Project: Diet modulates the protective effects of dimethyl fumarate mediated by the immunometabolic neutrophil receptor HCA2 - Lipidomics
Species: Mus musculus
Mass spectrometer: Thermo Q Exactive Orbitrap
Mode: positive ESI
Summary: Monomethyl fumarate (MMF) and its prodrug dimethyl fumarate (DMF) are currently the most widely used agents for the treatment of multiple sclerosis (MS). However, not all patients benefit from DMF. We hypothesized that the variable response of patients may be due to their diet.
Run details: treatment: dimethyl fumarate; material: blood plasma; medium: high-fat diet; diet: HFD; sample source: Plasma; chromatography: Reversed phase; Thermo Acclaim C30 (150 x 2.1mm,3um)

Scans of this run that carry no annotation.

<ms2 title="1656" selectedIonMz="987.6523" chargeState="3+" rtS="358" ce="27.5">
<mz>265.7656 286.4239 309.2792 310.2831 314.1721 353.3056 498.5150 1272.3522 1293.8556</mz>
<intensity>28 38 1000 127 30 34 35 42 44</intensity>
</ms2>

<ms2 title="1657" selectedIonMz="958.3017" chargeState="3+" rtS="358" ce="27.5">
<mz>221.1390 228.1411 295.8298 307.2653 309.2794 310.2825 327.2018 388.1600 562.5018</mz>
<intensity>37 29 34 61 1000 180 49 42 42</intensity>
</ms2>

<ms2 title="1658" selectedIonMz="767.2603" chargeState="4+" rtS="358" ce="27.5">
<mz>309.2798 309.3142 310.2837 360.2395 545.4791 718.7089 966.8127 1301.4214 1578.8094 2397.6328</mz>
<intensity>1000 95 80 76 93 87 93 96 111 128</intensity>
</ms2>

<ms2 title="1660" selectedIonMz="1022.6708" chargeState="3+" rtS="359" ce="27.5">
<mz>264.4463 283.2643 309.2794 310.2839 374.0992 469.3113 480.2214 508.2905 645.3777 818.3245 828.6520 1010.4286 2321.1465 2477.1663</mz>
<intensity>194 290 1000 200 228 227 231 422 246 267 249 258 327 319</intensity>
</ms2>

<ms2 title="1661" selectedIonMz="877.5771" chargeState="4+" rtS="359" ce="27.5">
<mz>258.6774 266.5116 309.2797 310.2834 333.2321 349.0551 596.5074 1405.2225</mz>
<intensity>64 73 1000 233 67 77 91 92</intensity>
</ms2>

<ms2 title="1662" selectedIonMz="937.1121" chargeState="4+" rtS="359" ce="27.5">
<mz>309.2791 310.2835 327.1997 371.5901 429.7398 628.9362 1124.1842 2003.4423 2109.2861 2207.4167</mz>
<intensity>1000 207 143 126 134 169 169 214 214 211</intensity>
</ms2>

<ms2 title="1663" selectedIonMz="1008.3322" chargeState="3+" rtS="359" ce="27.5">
<mz>230.9411 243.6220 283.2653 303.9986 309.2796 310.2826 763.2687 1230.9829 1748.6050 2013.7661</mz>
<intensity>114 129 284 118 1000 179 179 160 199 213</intensity>
</ms2>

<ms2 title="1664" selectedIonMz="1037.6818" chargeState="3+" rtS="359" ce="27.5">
<mz>232.9515 246.2021 259.4541 283.2635 309.2792 789.1399 861.3343 915.6886 2050.8811</mz>
<intensity>140 162 160 394 1000 270 222 202 257</intensity>
</ms2>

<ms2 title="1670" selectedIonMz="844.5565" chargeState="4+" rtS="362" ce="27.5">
<mz>258.0084 309.2799 310.2819 392.8843 424.6668 466.7738 661.4822 683.7384 1158.8777 2690.2859</mz>
<intensity>38 1000 228 51 42 45 114 52 60 64</intensity>
</ms2>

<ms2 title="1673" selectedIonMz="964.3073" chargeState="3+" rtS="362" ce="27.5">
<mz>283.2638 309.2794 310.2840 420.4578 1033.9625 2393.5242</mz>
<intensity>592 1000 235 148 184 197</intensity>
</ms2>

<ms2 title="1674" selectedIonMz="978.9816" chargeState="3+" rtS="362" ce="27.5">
<mz>283.2640 309.2797 310.2845 330.3642 453.6535 453.7225 488.9852 1184.1226 1785.0261 2916.0747</mz>
<intensity>703 1000 268 169 175 187 192 267 244 312</intensity>
</ms2>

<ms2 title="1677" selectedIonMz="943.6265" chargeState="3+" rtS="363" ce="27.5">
<mz>202.1342 208.6721 248.6988 278.1808 309.2794 310.2831 311.3499 311.4637 419.2296 868.2007 896.4837</mz>
<intensity>30 32 30 31 1000 168 34 32 43 49 54</intensity>
</ms2>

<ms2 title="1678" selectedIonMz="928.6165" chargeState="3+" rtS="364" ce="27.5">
<mz>235.9416 280.9249 290.3849 293.6890 307.2637 309.2798 309.3109 310.2847 364.8421 647.6245 734.3619 791.0439 807.4655 1769.5254 2364.5593 2665.1135</mz>
<intensity>59 62 74 69 150 1000 108 107 86 80 81 87 94 104 114 110</intensity>
</ms2>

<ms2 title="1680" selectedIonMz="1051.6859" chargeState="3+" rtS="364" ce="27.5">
<mz>309.2785 498.5890 505.5923 747.3884 1810.0074 2994.4790</mz>
<intensity>1000 226 221 243 308 333</intensity>
</ms2>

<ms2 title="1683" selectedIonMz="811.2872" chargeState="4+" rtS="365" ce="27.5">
<mz>283.2635 290.6865 309.2796 310.2834 327.5402 388.4731 436.6857 630.6313 873.4194 1696.8026</mz>
<intensity>38 37 1000 171 42 40 46 55 55 72</intensity>
</ms2>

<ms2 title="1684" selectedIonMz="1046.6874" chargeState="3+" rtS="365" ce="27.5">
<mz>309.2793 310.2814 406.6005 848.4917 946.0076 1179.7274 1295.0753 1530.6718 2419.3005</mz>
<intensity>1000 208 43 53 53 73 59 79 63</intensity>
</ms2>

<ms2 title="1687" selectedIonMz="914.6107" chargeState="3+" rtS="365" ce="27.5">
<mz>259.0694 288.3587 309.2794 310.2508 310.2837 415.2580 508.2570 1145.6118</mz>
<intensity>48 51 1000 57 263 86 96 73</intensity>
</ms2>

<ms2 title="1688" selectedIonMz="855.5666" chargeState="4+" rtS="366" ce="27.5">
<mz>273.0899 287.1501 309.2791 310.2834 316.4241 375.2068 708.1192 1593.2092 3218.2454 3274.7659</mz>
<intensity>48 59 1000 246 56 65 70 103 86 95</intensity>
</ms2>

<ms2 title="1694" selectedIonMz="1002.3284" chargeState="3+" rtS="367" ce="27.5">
<mz>217.7865 250.7700 299.1001 309.2796 310.2837 369.7008 387.0800 494.1942 573.7648 1440.8435 1557.5985 2536.2554</mz>
<intensity>21 21 24 1000 131 27 27 25 26 40 35 39</intensity>
</ms2>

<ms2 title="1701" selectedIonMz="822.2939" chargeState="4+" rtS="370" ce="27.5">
<mz>265.2548 283.2669 309.2800 310.2842 311.2086 312.2435 762.4849 763.4792 804.5526 1051.9891 1215.0328</mz>
<intensity>67 54 1000 189 51 56 66 122 94 73 72</intensity>
</ms2>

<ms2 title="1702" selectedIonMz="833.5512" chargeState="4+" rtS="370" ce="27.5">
<mz>256.5789 306.1680 309.2799 310.2835 608.2974 661.9685 1508.3055 1818.2332</mz>
<intensity>68 73 1000 193 94 88 94 97</intensity>
</ms2>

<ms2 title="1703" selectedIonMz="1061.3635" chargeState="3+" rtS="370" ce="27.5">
<mz>291.0111 309.2799 310.2823 363.5103 367.4201 379.9454 509.6359 669.8304 1039.4429 1120.5748 1621.3721 1730.5641</mz>
<intensity>58 1000 205 65 79 66 83 84 97 94 86 97</intensity>
</ms2>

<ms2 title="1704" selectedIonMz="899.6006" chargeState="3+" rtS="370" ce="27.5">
<mz>208.2051 217.3605 248.5434 283.1740 283.2644 307.2646 309.2798 310.2834 380.6762 444.0653 469.4466 662.8992 963.4890 1147.8448 1305.3126</mz>
<intensity>41 47 47 59 58 55 1000 135 56 49 48 57 82 65 62</intensity>
</ms2>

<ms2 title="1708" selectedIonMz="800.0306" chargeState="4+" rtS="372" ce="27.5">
<mz>230.2598 258.3892 276.5129 304.1388 309.2796 310.2844 317.5001 420.0598 733.1630 774.7338 782.5652 872.7069 940.1375 946.5717 1528.7877</mz>
<intensity>43 45 44 38 1000 232 48 54 60 77 79 69 60 59 65</intensity>
</ms2>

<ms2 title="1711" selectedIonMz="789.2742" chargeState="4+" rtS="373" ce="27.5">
<mz>256.5932 265.2548 284.8198 309.2792 310.2841 509.8183 1201.9196 1616.3767 2469.2976 2550.4895</mz>
<intensity>39 50 36 1000 148 56 60 60 66 63</intensity>
</ms2>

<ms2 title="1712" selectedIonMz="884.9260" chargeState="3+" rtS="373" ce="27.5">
<mz>208.0494 309.2802 310.2835 947.0740 2367.9380 2410.4849</mz>
<intensity>55 1000 195 80 116 100</intensity>
</ms2>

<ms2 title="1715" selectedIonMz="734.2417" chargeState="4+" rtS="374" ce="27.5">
<mz>265.7645 283.2637 309.2804 548.1391</mz>
<intensity>245 248 1000 264</intensity>
</ms2>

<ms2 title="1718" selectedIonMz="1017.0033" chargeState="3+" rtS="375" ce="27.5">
<mz>253.5594 283.1761 309.2795 310.2822 330.4730 353.3078 415.2565 654.9979</mz>
<intensity>27 39 1000 140 25 32 32 31</intensity>
</ms2>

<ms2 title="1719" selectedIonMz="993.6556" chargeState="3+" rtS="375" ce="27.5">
<mz>233.3722 255.7177 281.6675 283.2654 309.2798 340.8092 352.2176 455.6284 786.4624 919.7237 924.4240 1243.2753</mz>
<intensity>215 192 163 607 1000 224 172 214 224 286 231 268</intensity>
</ms2>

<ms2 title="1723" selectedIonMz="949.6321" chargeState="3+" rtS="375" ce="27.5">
<mz>283.2639 284.2681 309.2789 611.2396 751.8717 807.4812 985.6115 2367.5229</mz>
<intensity>566 188 1000 174 195 195 187 242</intensity>
</ms2>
